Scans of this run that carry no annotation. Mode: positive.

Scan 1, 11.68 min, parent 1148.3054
1088.0892[10];1074.7059[10];1049.8560[9];1036.6598[8]
917.7205[8];806.5629[8];802.5931[9];715.4563[9]
534.9680[11];525.0087[10];524.9508[10];504.1307[15]
503.1131[23];491.0506[11];489.0566[10];477.0226[14]
474.9951[9];446.1105[8];441.2626[13];431.0808[29]
430.0901[19];429.0880[85];415.0494[16];373.0732[21]
372.1053[15];371.1028[25];359.0255[9];358.0707[10]
357.0730[20];356.0717[30];355.0715[100];300.0623[17]
299.1047[9];299.0676[11];281.0487[14];223.0627[21]

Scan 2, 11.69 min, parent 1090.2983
1078.2933[11];1061.8308[10];952.5948[14];844.5305[10]
745.9925[13];447.1231[16];447.0923[11];445.1218[27]
431.0880[13];430.0921[12];429.0979[62];418.0211[10]
415.0374[13];385.2517[10];372.1031[12];371.1036[21]
361.0260[10];360.0237[15];359.0262[50];357.0610[34]
356.0750[27];355.0651[100];344.0038[11];304.0171[14]
301.0603[16];300.0533[13];299.0669[40];285.0076[10]
268.9749[13];266.9970[10];239.0727[16];238.0773[23]
237.0779[90];237.0215[11];223.0697[26];206.9675[17]

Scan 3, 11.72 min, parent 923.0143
923.0124[100];919.7319[10];883.6943[12];866.7260[12]
859.4310[9];832.9839[9];806.5749[15];789.9916[10]
670.9392[14];609.0035[13];575.4343[12];571.5294[11]
552.0188[10];521.1023[12];519.0978[16];429.0790[16]
407.2338[10];401.9827[12];372.0894[9];371.0969[15]
371.0621[9];361.0353[12];358.0883[8];356.0833[9]
355.0734[62];311.0826[22];299.0609[20];283.0627[10]
281.0576[11];267.0069[9];239.0885[16];229.1904[8]
225.0423[14];221.0828[9];218.1085[14];217.1019[11]

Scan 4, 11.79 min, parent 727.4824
727.4807[100];725.5892[6];724.6068[7];706.4983[6]
699.4739[8];685.4434[14];682.1810[6];671.6362[4]
664.5144[6];649.7341[6];630.5425[5];603.5356[4]
603.4954[4];581.3693[11];560.5159[7];483.2814[7]
476.0174[5];459.3052[6];454.2196[3];430.0790[4]
429.0855[25];374.0945[4];359.0341[10];355.1609[8]
355.0625[17];286.0017[5];257.1356[9];239.2389[4]
239.0936[7];207.1801[7]

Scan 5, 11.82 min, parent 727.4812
727.4828[100];725.8403[6];725.5700[6];725.4623[7]
724.6938[4];724.5292[7];710.6786[7];707.1392[11]
706.4907[5];687.4485[4];685.4284[7];671.6020[8]
666.1200[3];629.5053[9];615.6212[4];591.5067[8]
589.5348[4];588.5656[5];565.5368[7];563.3832[7]
528.9811[6];429.0813[7];411.3670[4];361.0455[8]
359.0376[11];355.0598[4];239.0907[6];217.0850[6]

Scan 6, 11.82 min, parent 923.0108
923.0009[100];920.7925[13];920.7352[28];919.7264[82]
918.7202[35];891.6835[12];838.5336[17];806.5468[19]
774.5838[13];752.6670[19];747.4820[16];741.4956[32]
671.9965[21];645.2382[14];643.2349[13];640.5157[12]
623.5100[13];623.4584[13];608.9788[17];552.0673[16]
521.4827[24];478.9601[16];378.2615[13];360.0251[17]
359.0314[29];356.0707[27];355.0631[18];341.0178[17]
319.2614[15];313.0994[20];300.0563[18];299.0594[13]
233.0761[22];227.0431[15];225.0376[28];206.8938[18]

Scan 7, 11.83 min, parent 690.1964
490.0578[8];449.0976[8];434.0854[9];433.0831[40]
432.0867[73];431.0878[100];430.0883[52];429.0896[22]
420.9878[9];403.9854[7];363.0216[18];362.0273[41]
361.0247[78];360.0273[34];359.0281[35];358.0711[36]
357.0674[62];356.0709[37];355.0703[26];344.0203[18]
343.0147[32];342.0185[16];341.0163[27];302.0562[8]
301.0592[11];300.0599[13];299.0629[12];287.0081[9]
242.0919[11];241.0912[31];240.0940[25];239.0951[33]
227.0390[19];226.0450[11];225.0433[22];221.0863[14]

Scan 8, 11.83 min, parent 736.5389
734.6412[10];734.6064[9];734.0129[15];721.5221[11]
720.5165[46];719.5165[100];719.3051[5];717.9795[8]
716.2925[13];696.4548[9];624.2081[9];595.3774[6]
594.3937[11];593.3722[32];580.3580[6];579.3630[15]
564.3712[6];549.4783[8];539.3832[12];536.3696[9]
532.1838[10];481.0037[8];479.1761[5];474.3754[7]
468.2267[9];467.2318[13];461.0680[14];453.2157[12]
452.3309[15];337.2387[8];327.1436[13];325.3070[16]
312.9481[8];256.1318[12];255.1224[6];245.1026[11]

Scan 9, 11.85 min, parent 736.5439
734.5692[6];733.5436[6];726.3688[10];722.5311[11]
721.5878[8];721.5065[6];720.5251[44];719.5131[100]
719.4415[6];718.4532[7];716.5699[6];714.5520[6]
692.9858[5];621.0692[10];603.4371[8];599.5051[12]
594.3715[19];593.3742[23];593.3126[5];581.3635[7]
580.3828[5];579.3576[6];517.0615[8];506.3503[9]
498.3864[6];494.9283[10];467.2447[7];398.3843[6]
387.2611[12];327.3023[8];311.2100[7];285.0078[6]
241.1082[6];222.9753[9];192.9804[10];187.0586[11]

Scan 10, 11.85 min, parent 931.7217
931.7167[100];930.2110[38];929.7119[30];929.2422[16]
877.7017[14];873.7062[19];870.9071[14];865.7269[10]
846.5385[10];809.5609[10];808.5514[13];806.5687[18]
771.6290[10];760.5498[11];751.0900[13];746.4876[13]
729.5400[14];721.4911[11];706.4578[10];694.9177[11]
624.5161[12];609.3212[13];547.0518[16];487.2477[11]
445.0932[10];431.0804[11];417.0511[12];356.0682[11]
323.2981[14];319.7966[11];301.0746[11];292.2154[16]
286.1000[11];283.1174[15];233.1726[19];221.0868[11]

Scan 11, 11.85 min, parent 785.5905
783.8690[9];783.5356[14];783.2067[6];782.5538[5]
781.5966[6];767.5749[4];743.4910[4];742.4882[6]
741.4918[5];727.4735[5];723.4893[8];721.4679[4]
602.5540[5];600.5551[5];599.4806[8];598.4927[4]
583.3486[5];563.5070[4];533.4643[5];523.3652[5]
374.2691[6];313.2100[5];311.0038[8];297.2698[6]
198.0156[4];186.0728[5];184.0711[100]

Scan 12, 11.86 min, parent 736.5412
736.5464[12];734.7538[24];734.5691[43];733.5684[23]
733.4380[9];721.8933[8];721.4940[14];720.5063[44]
719.5181[100];718.4821[10];717.4990[13];699.9866[24]
648.6419[13];617.5098[12];605.4898[11];595.3809[11]
594.3762[20];593.3766[21];579.3540[31];575.4927[11]
539.0506[11];505.3502[9];494.2574[11];453.2321[15]
409.2646[14];404.8930[18];397.3845[16];389.2440[10]
379.2029[10];374.1534[12];349.8451[13];343.3954[13]
312.2948[13];311.3033[18];311.1367[12];251.0104[16]

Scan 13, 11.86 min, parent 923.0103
923.0117[100];920.7424[12];920.1516[10];919.8334[10]
919.7104[29];918.7202[24];857.6780[10];806.5911[15]
805.5187[10];789.9789[14];677.9702[19];625.5326[10]
624.0303[13];609.5306[12];535.9807[9];534.9705[11]
490.0443[11];447.1022[15];431.0806[16];429.0814[13]
415.0327[17];405.2041[18];374.1639[10];361.0282[10]
355.0672[23];341.0185[15];325.1965[10];319.2223[11]
313.0971[13];297.0829[19];239.0846[13];237.0956[13]
237.0718[13];235.1065[12];224.0630[12];221.0827[15]

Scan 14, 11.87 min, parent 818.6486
818.6462[100];765.8989[2];729.6847[2];707.5244[14]
706.6061[2];706.5242[19];706.4615[3];702.9999[2]
688.5167[3];662.5349[6];662.4834[1];660.5332[2]
611.4187[2];595.3924[2];594.3948[2];576.3765[4]
550.4243[2];548.3945[3];532.3914[2];530.4013[1]
505.3508[2];502.8990[2];487.3383[2];482.3098[2]
447.2729[2];438.2910[2];428.2407[2];418.2651[5]
411.2161[1];409.2608[2];400.2501[2];374.2671[2]
329.2296[1];299.9799[2];280.1536[4];262.1457[2]

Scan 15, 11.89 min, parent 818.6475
818.6486[100];791.7821[2];750.6378[2];708.5404[3]
707.5260[7];706.5217[24];686.9017[1];663.5374[1]
662.5386[2];661.5154[2];660.5132[2];620.8281[1]
605.5389[2];595.3890[2];594.3951[3];576.3834[3]
558.3787[2];551.4107[2];550.4120[2];549.3906[2]
548.3882[3];530.3770[2];465.2619[1];464.2597[3]
436.2723[1];418.2538[2];392.2821[2];374.2654[1]
373.2799[1];308.1456[1];306.1308[4];280.1602[1]
241.1590[1];240.1897[2];184.0670[1];181.1330[1]

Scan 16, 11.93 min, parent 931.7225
931.7246[100];929.7888[16];929.6912[19];929.3420[9]
928.7441[15];927.8765[13];890.4706[7];875.7109[7]
864.7401[12];844.0526[7];833.1931[7];828.6427[7]
798.0702[6];791.1618[6];768.4652[8];763.4979[7]
762.4941[8];758.5732[7];702.9896[7];700.0786[6]
699.4988[13];659.0144[6];645.4771[15];643.6013[8]
617.4860[9];603.5341[12];600.5045[12];551.4227[9]
483.3480[10];476.9994[8];457.2241[9];414.1479[7]
361.0265[12];357.0657[14];243.1612[9];198.8667[11]

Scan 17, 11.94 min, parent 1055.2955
1051.7256[15];1000.7409[8];935.7546[13];931.0005[17]
925.6882[10];901.6896[16];885.6924[9];846.6022[9]
806.5715[10];783.5984[9];731.9070[8];668.9697[9]
639.5065[13];566.0742[9];553.3037[14];504.0959[12]
503.0986[16];447.2473[14];430.0795[8];429.0882[41]
418.0411[13];416.0261[9];415.0429[12];410.1795[12]
359.0349[11];357.0711[11];356.0693[46];355.0700[100]
341.0161[12];310.1374[9];299.0616[38];295.1007[9]
239.0925[49];225.0452[9];222.0980[20];221.0880[13]

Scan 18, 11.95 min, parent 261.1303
261.1281[100];231.0915[8];193.1218[7];184.0952[14]
180.0561[5]

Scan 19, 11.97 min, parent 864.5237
862.7282[12];862.5692[16];862.1276[18];861.5258[11]
860.6722[11];817.0648[11];808.6010[13];808.5444[10]
807.6258[9];806.5656[100];804.5438[9];767.8862[16]
751.5266[10];750.4976[11];749.5107[10];748.5463[9]
748.4952[22];747.4868[45];741.4853[13];706.3932[15]
623.4919[12];593.3130[11];579.3522[12];565.4166[10]
475.9956[9];459.2088[9];396.1953[18];359.0254[15]
356.0565[15];341.0083[15];321.2343[15];318.0110[11]
300.9712[14];288.1563[13];237.0729[18];198.8618[13]

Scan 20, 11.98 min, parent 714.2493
710.6837[4];655.3938[5];637.5267[4];555.0757[4]
514.3702[4];445.3159[4];381.3384[5];329.1947[5]
325.3053[11];323.3021[7];311.0926[13];288.0954[5]
239.0761[10];238.0805[37];237.0775[100];224.0736[5]

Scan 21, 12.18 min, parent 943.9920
943.9857[100];941.6981[8];940.5356[11];880.5225[14]
879.4620[11];877.3769[12];854.7424[9];845.3604[11]
826.4537[9];806.5671[9];766.6783[9];753.5418[10]
751.9598[9];750.1355[10];707.4642[10];684.5424[11]
683.6293[15];683.2738[17];682.6268[29];676.4806[15]
671.4632[10];664.6136[15];631.5629[16];625.5106[10]
585.6777[14];554.5000[15];533.2739[8];494.1007[22]
473.7453[8];472.7065[8];431.5300[12];409.2219[13]
407.2385[14];360.8212[14];311.1461[11];266.2498[12]

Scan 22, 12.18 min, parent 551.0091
545.9667[68];524.9579[58];490.9575[55];480.9953[64]
474.9069[50];471.9865[55];471.0652[50];471.0255[43]
452.4782[80];452.0742[42];433.9438[60];431.4981[100]
430.8827[48];425.4797[58];421.0332[56];402.7594[47]
398.8467[62];397.9728[72];395.4596[81];394.4639[55]
386.9554[56];386.4599[45];379.7295[60];377.4538[47]
359.2050[61];354.7983[55];339.1033[91];300.9732[61]
287.9417[78];275.8613[73];267.9934[45];191.9937[47]
176.9935[50];168.9356[66]

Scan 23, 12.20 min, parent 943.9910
943.9847[100];900.6370[8];878.5039[11];872.4130[18]
865.8384[9];859.4806[10];843.5144[13];811.3451[9]
809.6072[11];788.4083[11];784.9468[18];743.5734[9]
729.4444[9];711.4196[10];683.6424[23];682.6409[26]
680.7457[12];677.9731[10];609.1235[8];596.0490[12]
585.1754[9];578.3500[18];576.5016[11];575.5183[17]
550.4951[13];510.7809[17];508.2050[14];502.1180[11]
464.7977[16];436.2089[12];404.1798[12];370.7896[16]
274.0799[17];268.8974[11];184.0691[11];173.1469[10]

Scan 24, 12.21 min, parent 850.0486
825.0400[4];809.0049[25];808.0025[100];807.1628[4]
771.2571[5];758.1959[6];732.2394[7];723.8997[5]
688.5947[4];681.7204[5];660.7723[8];657.1270[7]
632.6733[7];622.4741[5];611.2383[6];600.6707[5]
590.5484[5];575.4998[19];570.4548[6];550.5255[6]
528.6526[5];522.1830[5];518.2183[6];507.7870[4]
466.2144[5];447.1783[5];443.1228[6];395.0029[6]
299.2549[6];296.8764[4];265.9133[6];263.0555[10]
254.8982[5];227.0460[7];186.9301[8]

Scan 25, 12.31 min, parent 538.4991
528.7864[65];520.7511[42];517.9994[66];498.6755[69]
479.7316[40];476.8358[52];470.3355[89];462.2607[47]
454.7281[40];451.4004[53];451.2842[60];438.9789[40]
436.7448[44];433.4870[63];432.8776[64];431.1446[67]
424.7101[46];421.7178[57];420.2658[81];418.7529[63]
416.0429[56];412.7772[61];396.7896[45];382.8298[53]
378.8410[41];370.8488[60];359.0411[50];356.0703[39]
342.9372[79];300.0588[53];299.0600[100];284.9279[56]
281.0442[39];266.8030[44];249.0055[40];223.0538[66]

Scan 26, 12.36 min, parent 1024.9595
1024.9631[26];1022.1149[12];1022.0258[8];1014.9393[9]
1013.9355[11];1011.9326[28];1004.9366[14];1003.9500[49]
1003.3840[12];1002.9604[21];1001.9443[100];995.9611[13]
986.9457[9];985.9375[33];984.9197[7];983.9324[54]
943.4639[8];906.5361[8];899.7975[7];892.3552[9]
882.8461[10];861.5315[6];801.4539[8];788.6666[13]
777.5345[8];742.4272[7];719.1049[14];524.7807[11]
515.7960[12];480.7892[9];450.2214[9];322.9070[7]
313.8926[8];295.8294[9];292.7933[9];280.8856[9]

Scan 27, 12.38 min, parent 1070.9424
1068.9717[23];1066.9695[15];1049.9224[20];1048.9191[28]
1047.9237[44];1031.9141[29];1030.1473[12];1029.9141[100]
1027.9106[15];1023.9468[10];1013.9175[31];1012.9377[33]
1011.9020[80];998.9740[10];971.4159[10];960.5160[10]
943.9862[10];923.8337[11];923.0385[22];921.9961[55]
918.7906[9];917.3388[19];903.5928[15];900.4200[14]
881.9744[9];818.0284[13];790.0209[9];789.9648[9]
780.4557[17];654.8597[11];568.4523[11];552.1387[16]
473.2205[15];378.8649[12];340.9112[13];248.9032[9]

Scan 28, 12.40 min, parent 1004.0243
1001.9509[5];1001.8510[6];947.1066[4];946.0471[6]
945.0026[28];944.9308[7];944.8407[5];943.9972[100]
923.0040[11];922.0704[9];922.0130[20];913.7576[6]
877.3185[5];840.5686[5];837.6451[7];832.6776[6]
829.5829[10];818.5496[8];815.6793[4];796.2687[6]
795.4901[6];794.5944[4];737.0008[7];618.5922[5]
482.6997[7];479.7715[6];476.7555[7];347.8199[7]
333.9210[13];326.9333[6];305.9027[5];289.9268[7]
250.9446[8];243.9118[5]

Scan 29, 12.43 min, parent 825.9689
825.9747[100];823.0169[11];822.0007[14];797.8669[13]
783.9042[7];770.0873[6];756.9343[7];745.5660[11]
739.7831[6];702.5687[9];701.7217[8];673.9390[15]
672.7273[18];664.7844[15];653.6736[14];651.7313[12]
648.6787[13];645.5947[8];632.6332[10];590.6237[9]
577.6639[10];556.7650[7];546.7537[5];526.1077[6]
522.7748[8];502.7739[13];478.3210[11];472.8777[14]
435.7547[9];390.8740[12];387.7387[12];278.9067[15]
252.8562[12]

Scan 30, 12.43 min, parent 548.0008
545.9533[36];525.9673[40];514.9915[41];509.9233[43]
489.2910[51];474.9340[43];469.1329[100];458.8071[51]
453.9460[36];450.7858[38];449.7687[42];441.4942[51]
433.9570[46];429.2516[60];418.0004[43];411.9362[60]
409.7583[37];405.1815[59];394.1992[53];393.7721[37]
384.4615[61];377.4483[45];373.0294[39];372.7899[74]
367.6731[57];365.9996[48];337.7876[50];299.9509[53]
297.9568[37];222.9623[57];194.8633[40]

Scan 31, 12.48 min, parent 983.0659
962.0107[9];945.0085[8];943.9822[39];927.5856[6]
924.0009[5];922.9393[7];922.0114[100];915.9462[9]
915.9054[7];888.8515[9];833.6083[9];831.2297[21]
825.3955[10];822.4379[10];802.2997[16];738.7137[12]
728.9554[5];661.9006[13];525.6485[9];429.0834[8]
419.1736[5]

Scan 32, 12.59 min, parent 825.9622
825.9691[100];823.0051[6];822.0086[8];717.6238[10]
705.1385[13];698.9184[9];695.9396[10];693.9392[21]
693.0890[8];684.9464[8];677.9821[7];672.6627[5]
667.3950[10];657.6389[12];640.5900[17];626.8480[12]
624.7538[8];620.7433[10];608.1714[15];607.6974[12]
581.9362[16];574.2568[12];572.7222[14];565.3708[9]
564.3328[6];541.0350[7];539.7946[8];532.8866[15]
496.2453[10];450.7789[10];447.6933[13];442.8960[7]
430.8856[8]

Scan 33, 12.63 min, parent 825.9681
825.9684[100];823.0013[8];822.0347[10];789.9827[9]
693.9485[4];691.0187[10];666.7484[8];662.6555[13]
630.7905[7];594.6577[4];584.7820[10];558.9459[9]
521.9650[10];497.7514[7];478.9292[10];443.0910[9]
424.8614[8];348.9449[11];346.3756[13]

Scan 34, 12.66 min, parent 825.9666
825.9639[100];823.0478[20];823.0151[21];822.0359[11]
822.0039[6];771.6844[8];725.2761[10];706.8760[14]
702.8559[7];699.5829[12];693.9798[8];676.1116[18]
670.6664[16];633.8086[9];622.8166[13];621.6661[9]
605.0934[7];594.7563[14];592.4099[9];578.9615[17]
558.2648[13];518.7584[8];495.4792[13];426.8244[16]

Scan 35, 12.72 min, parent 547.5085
525.3196[69];511.8191[53];493.1364[54];488.2250[27]
472.8650[45];465.7719[43];429.9416[54];416.8107[48]
411.8792[100];389.8339[90];372.4151[79];360.9521[55]
358.1942[72];341.4091[60];339.2563[41];334.7939[45]
326.8589[73];322.9617[54];312.9182[69];311.1367[82]
310.0797[88];277.0092[89];261.1749[92];173.9456[72]

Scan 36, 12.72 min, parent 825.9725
825.9634[100];822.0220[4];755.8937[6];735.6617[8]
735.0250[7];696.9274[8];694.9832[8];689.5615[5]
680.6937[5];664.5767[7];662.3167[11];592.3412[10]
578.8279[6];556.5837[10];527.7927[7];517.7548[12]
503.8695[6];413.2739[10]

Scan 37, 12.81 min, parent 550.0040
509.8762[41];493.1463[28];485.7909[25];481.9801[60]
458.8266[37];447.8777[25];445.4129[66];432.2901[69]
429.8308[34];415.8898[65];389.8887[79];383.9986[44]
370.4126[100];369.0538[60];348.9857[28];343.9504[72]
331.2197[75];303.0189[71];302.9315[55];296.9396[96]
227.9857[66];222.9930[50]

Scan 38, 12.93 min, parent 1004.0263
989.9241[9];946.0004[4];945.0161[26];943.9816[100]
924.1721[4];923.0207[5];835.9489[5];829.9863[4]
827.4023[5];811.7168[6];789.5308[7];763.5805[4]
760.6929[5];738.9849[6];733.8030[5];706.7994[7]
676.2283[4];618.8064[5];598.8473[4];498.4956[7]

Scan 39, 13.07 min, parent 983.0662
947.9342[8];945.0026[7];943.9753[16];923.0152[22]
922.0095[100];904.6993[6];882.9479[5];835.6223[6]
807.0098[4];790.5883[8];788.6403[7];775.5610[5]
764.6677[8];762.6844[10];756.6951[8];740.6569[8]
728.9534[11];710.6947[13];702.8521[7];697.0742[10]
671.8887[7];607.8939[5];603.7009[18];583.8283[12]
526.9117[4];519.8071[8];451.9456[8];413.0865[6]
409.8992[7]

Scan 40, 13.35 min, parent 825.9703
825.9642[100];823.0131[8];822.0146[9];721.7365[7]
700.7175[10];700.6788[10];638.7938[8];633.7587[8]
618.9093[11];528.8186[9];518.9229[8];485.9496[5]

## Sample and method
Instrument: maXis
Sample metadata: method: C18 reversed phase, ESI, maXis Q-TOF; run type: blank
Data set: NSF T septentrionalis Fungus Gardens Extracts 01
